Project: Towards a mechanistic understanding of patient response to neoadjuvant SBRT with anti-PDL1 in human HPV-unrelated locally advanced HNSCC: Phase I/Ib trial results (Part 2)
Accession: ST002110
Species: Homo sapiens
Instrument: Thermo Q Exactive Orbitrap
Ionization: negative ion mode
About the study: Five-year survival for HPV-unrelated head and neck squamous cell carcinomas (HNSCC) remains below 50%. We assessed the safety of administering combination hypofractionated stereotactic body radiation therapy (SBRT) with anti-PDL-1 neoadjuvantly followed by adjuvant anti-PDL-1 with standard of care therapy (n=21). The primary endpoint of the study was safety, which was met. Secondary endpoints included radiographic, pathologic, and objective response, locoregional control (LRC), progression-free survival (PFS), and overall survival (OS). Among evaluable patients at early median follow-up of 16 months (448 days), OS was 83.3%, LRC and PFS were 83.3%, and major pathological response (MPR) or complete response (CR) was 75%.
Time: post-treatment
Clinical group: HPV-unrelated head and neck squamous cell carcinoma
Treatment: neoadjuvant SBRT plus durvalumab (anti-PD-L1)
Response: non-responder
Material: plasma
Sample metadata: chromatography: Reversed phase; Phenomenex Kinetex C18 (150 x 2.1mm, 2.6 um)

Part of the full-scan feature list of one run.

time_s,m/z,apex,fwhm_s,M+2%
106,231.123,2.1e5,2,-
107,273.080,3.8e6,2,4
107,171.102,7.4e5,3,-
107,413.200,1.9e5,1,-
107,246.950,6.9e7,1,4
107,221.081,5.6e5,1,-
107,166.992,2.9e5,1,-
107,115.075,2.6e5,6,-
107,201.113,2.3e5,2,-
108,239.077,5.7e6,5,6
108,285.083,3.8e6,5,6
108,299.099,1.7e6,5,7
108,214.144,7.4e5,1,-
108,299.044,6.6e5,3,-
108,159.102,4.1e5,3,-
108,240.077,4.0e5,5,-
108,206.942,3.6e5,15,-
108,207.105,3.0e5,2,-
108,248.080,2.2e5,2,-
108,481.046,6.0e5,2,63
108,185.117,5.9e5,2,-
108,367.158,1.3e6,2,-
109,207.102,2.4e6,2,-
109,163.112,4.9e5,2,-
109,215.128,4.5e5,3,-
109,369.174,4.4e5,2,-
110,275.054,5.0e5,5,-
110,134.893,3.9e5,10,-
110,244.908,2.5e5,2,-
110,146.024,2.3e5,4,-
110,246.905,2.2e5,2,-
110,277.051,2.0e5,5,-
111,228.160,9.9e5,2,-
111,254.000,6.0e5,2,-
111,255.998,4.1e5,2,-
111,188.071,2.5e5,2,-
111,218.023,2.0e5,1,-
111,173.117,6.1e5,2,-
111,227.128,1.9e5,4,-
111,540.331,6.4e5,4,5
111,253.083,5.0e5,1,-
111,554.346,3.4e5,4,6
112,221.121,1.7e6,9,3
113,383.987,2.2e6,2,67
113,144.044,9.0e5,2,-
113,229.144,6.5e5,2,-
113,568.362,4.1e5,9,6
113,241.144,3.1e5,4,-
113,582.378,2.4e5,10,-
114,242.176,6.0e6,2,-
115,151.039,9.3e5,2,-
115,277.184,5.3e5,3,4
115,187.133,2.0e5,3,-
116,265.148,2.7e6,2,4
116,297.153,6.1e5,2,5
116,291.200,3.9e5,3,-
116,802.561,1.9e5,12,-
116,382.955,1.8e5,2,-
117,243.160,2.2e6,2,-
117,311.169,1.8e6,2,4
117,351.203,2.6e5,5,-
117,309.174,2.3e5,2,-
117,129.091,1.8e5,3,-
118,267.124,3.0e5,2,-
118,554.346,2.1e6,2,5
118,540.331,2.0e6,3,5
118,325.184,1.2e6,2,5
119,165.091,3.2e5,2,-
119,339.200,5.3e5,2,4
121,293.176,3.9e5,2,-
121,566.346,3.1e5,3,-
121,580.362,2.6e5,3,-
128,157.122,6.7e5,2,-
132,100.998,8.0e5,18,-
132,69.008,4.6e5,22,-
132,103.016,3.7e5,7,-
132,151.025,1.9e5,21,-
132,144.019,4.6e5,22,-
132,128.012,2.3e5,22,-
133,171.138,4.0e5,2,-
133,167.035,2.0e5,20,-
134,90.008,3.0e6,22,-
134,141.019,1.1e6,22,-
134,145.014,8.5e5,22,-
134,118.003,8.2e5,22,-
134,66.008,6.3e5,20,-
134,155.035,6.3e5,21,-
134,158.046,5.5e5,20,-
134,107.024,3.6e5,23,-
134,119.024,3.2e5,22,-
134,184.026,2.6e5,20,-
134,68.013,2.1e5,22,-
134,190.036,2.1e5,20,-
134,133.998,2.0e5,20,-
134,148.025,1.8e5,22,-
134,131.035,3.4e6,20,3
134,147.030,2.4e6,22,-
134,92.024,2.1e6,22,-
134,120.019,2.0e6,22,-
134,93.008,1.8e6,19,-
134,124.014,1.5e6,21,-
134,122.035,1.4e6,23,-
134,117.019,1.2e6,22,-
134,99.019,1.1e6,21,-
134,134.035,9.3e5,22,-
134,159.030,8.5e5,22,-
134,174.041,6.9e5,19,-
134,132.019,6.2e5,22,6
134,161.046,6.2e5,22,-
134,142.015,5.6e5,21,-
134,97.003,5.2e5,21,-
134,102.008,5.0e5,21,23
134,80.000,5.0e5,21,-
134,182.046,4.9e5,20,-
134,186.041,4.6e5,20,8
134,103.016,4.6e5,3,-
134,107.011,4.4e5,20,-
134,168.030,4.3e5,20,-
134,123.030,4.3e5,21,-
134,173.046,4.2e5,22,-
134,94.003,4.2e5,22,-
134,163.025,4.1e5,16,-
134,95.024,4.1e5,21,-
134,149.046,3.9e5,21,-
134,184.062,3.9e5,21,-
134,98.011,3.9e5,16,-
134,146.035,3.9e5,22,-
134,65.997,3.8e5,22,-
134,172.025,3.7e5,21,-
134,146.046,3.5e5,20,-
134,188.057,3.2e5,22,-
134,121.027,3.2e5,20,-
134,119.035,3.1e5,20,-
134,136.014,2.8e5,21,-
134,197.057,2.8e5,20,-
134,138.030,2.8e5,22,-
134,144.030,2.7e5,17,-
134,166.015,2.6e5,17,-
134,121.014,2.5e5,20,-
134,110.035,2.4e5,24,-
134,200.057,2.3e5,20,-
134,160.025,2.2e5,20,-
134,158.035,2.2e5,23,-
134,82.016,2.2e5,20,-
134,150.030,2.1e5,22,-
134,157.014,2.1e5,21,-
134,82.040,2.0e5,24,-
134,98.023,2.0e5,23,-
134,111.019,2.0e5,21,-
134,123.019,1.8e5,23,-
134,175.025,1.8e5,22,-
135,144.043,3.8e5,20,-
135,169.051,2.3e5,21,-
135,170.046,8.8e5,20,-
135,198.041,2.8e5,21,-
135,183.041,2.3e5,20,-
135,209.057,2.0e5,20,-
136,156.030,6.9e5,20,-
136,213.052,2.3e5,20,-
137,104.024,6.8e5,21,-
137,142.040,2.6e5,20,-
137,109.003,2.2e5,22,-
137,108.019,1.5e6,23,-
137,116.024,1.2e6,22,-
137,65.013,1.2e6,20,-
137,143.035,9.7e5,20,-
137,133.014,6.3e5,22,-
137,89.013,5.0e5,20,-
137,130.027,4.2e5,20,-
137,103.016,4.2e5,3,-
137,135.030,3.9e5,23,-
137,132.030,2.1e5,21,-
137,165.041,1.9e5,16,-
139,223.170,3.4e5,2,-
140,171.030,2.7e5,22,-
140,196.062,2.4e5,21,-
140,195.042,2.2e5,20,-
141,375.293,5.6e5,2,-
141,103.016,4.1e5,4,-
141,106.003,2.2e5,22,-
142,107.035,1.2e6,20,-
144,199.169,1.9e6,2,-
145,389.309,1.5e6,45,-
146,103.016,2.6e5,3,-
148,225.185,5.9e5,2,-
152,277.217,3.1e6,2,1
153,327.233,4.1e5,1,-
159,103.016,2.0e5,17,-
160,227.201,3.6e6,2,-
160,303.233,8.2e5,2,-
161,329.248,2.3e5,1,-
163,253.217,4.6e6,2,1
166,279.233,2.2e7,2,2
166,559.473,5.5e5,2,-
166,325.238,1.8e5,2,-
167,609.528,2.3e5,2,-
172,305.248,1.9e5,2,-
172,241.217,4.8e5,2,-
175,267.233,3.7e5,2,-
186,255.233,3.3e7,2,2
